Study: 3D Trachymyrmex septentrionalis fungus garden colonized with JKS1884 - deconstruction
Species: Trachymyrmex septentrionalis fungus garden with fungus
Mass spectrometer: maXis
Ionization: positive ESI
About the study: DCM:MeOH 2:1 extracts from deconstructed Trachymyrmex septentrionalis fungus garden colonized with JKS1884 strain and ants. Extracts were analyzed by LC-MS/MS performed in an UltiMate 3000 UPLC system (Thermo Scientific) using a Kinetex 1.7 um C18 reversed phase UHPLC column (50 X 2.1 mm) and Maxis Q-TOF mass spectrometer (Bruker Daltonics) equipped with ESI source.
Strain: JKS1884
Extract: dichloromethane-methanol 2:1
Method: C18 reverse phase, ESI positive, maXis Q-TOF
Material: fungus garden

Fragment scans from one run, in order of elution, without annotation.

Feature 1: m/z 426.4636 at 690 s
Large (over 25%): [300.324; 338.376; 424.485]
Small (up to 25%): [114.130; 144.178; 156.176; 272.289; 282.313; 296.325; 301.331; 310.342; 339.374; 340.388; 356.381; 357.392; 426.462]

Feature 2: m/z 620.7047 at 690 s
Large (over 25%): [300.325; 620.705]
Small (up to 25%): [132.142; 282.314; 298.302; 301.323; 312.360; 342.371; 384.419; 540.013; 604.639; 618.687]

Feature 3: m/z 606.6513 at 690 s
Large (over 25%): [606.651]
Small (up to 25%): [174.146; 267.275; 282.272; 282.314; 284.298; 296.331; 298.308; 300.324; 310.302; 310.350; 323.328; 324.327; 326.374; 328.355; 335.344; 340.389; 352.394; 357.388; 359.287; 521.578; 590.658; 603.396; 604.663]

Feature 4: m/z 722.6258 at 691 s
Large (over 25%): [722.625]
Small (up to 25%): [248.147; 280.297; 340.280; 356.385; 380.279; 496.247; 603.531; 685.430; 704.621; 719.825]

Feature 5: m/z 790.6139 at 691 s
Large (over 25%): [722.626; 723.627]
Small (up to 25%): [420.269; 724.636]

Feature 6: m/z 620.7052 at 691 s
Large (over 25%): [300.326; 620.703]
Small (up to 25%): [282.334; 284.332; 285.340; 301.330; 312.353; 340.385; 340.410; 604.623; 618.676]

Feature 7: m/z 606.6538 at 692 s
Large (over 25%): [606.651]
Small (up to 25%): [95.090; 109.100; 169.155; 191.022; 267.266; 277.145; 282.315; 283.327; 284.327; 286.320; 287.312; 294.315; 295.294; 296.332; 297.336; 300.300; 300.328; 310.344; 312.370; 323.332; 326.383; 328.366; 338.373; 352.399; 354.364; 399.391; 536.588; 590.664; 604.663]

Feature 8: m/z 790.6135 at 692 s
Large (over 25%): [722.626; 723.629]
Small (up to 25%): [420.269; 724.627]

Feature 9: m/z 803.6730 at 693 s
Large (over 25%): [803.674]
Small (up to 25%): [113.096; 128.004; 194.986; 204.995; 207.097; 223.128; 229.072; 252.023; 268.031; 272.077; 280.044; 317.217; 386.227; 414.214; 460.214; 465.983; 482.322; 489.284; 532.317; 699.996; 722.628; 728.592; 733.620; 734.658; 734.713; 735.674; 737.602; 774.582]

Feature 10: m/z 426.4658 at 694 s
Large (over 25%): [300.326; 338.376; 339.381; 356.390; 424.488]
Small (up to 25%): [156.175; 184.207; 226.249; 240.271; 256.297; 282.313; 285.333; 296.332; 301.328; 302.334; 310.331; 324.364; 340.390; 341.398; 357.399; 382.446; 426.466]

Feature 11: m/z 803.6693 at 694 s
Large (over 25%): [803.670]
Small (up to 25%): [149.064; 200.064; 237.096; 272.062; 278.041; 279.018; 280.051; 286.158; 298.062; 311.299; 393.182; 433.218; 586.407; 722.638; 731.561; 734.662; 735.658; 736.677; 773.582; 800.574]

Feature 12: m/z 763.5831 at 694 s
Large (over 25%): [207.099; 603.473]
Small (up to 25%): [100.077; 135.121; 144.104; 157.106; 175.124; 189.167; 195.099; 200.151; 204.111; 221.115; 313.281; 333.204; 334.203; 335.196; 352.220; 355.310; 356.389; 357.408; 367.209; 398.390; 453.371; 474.380; 587.450; 591.466; 593.493; 602.462; 604.464; 605.484; 617.501; 618.484; 675.486; 701.388; 729.576; 763.587]
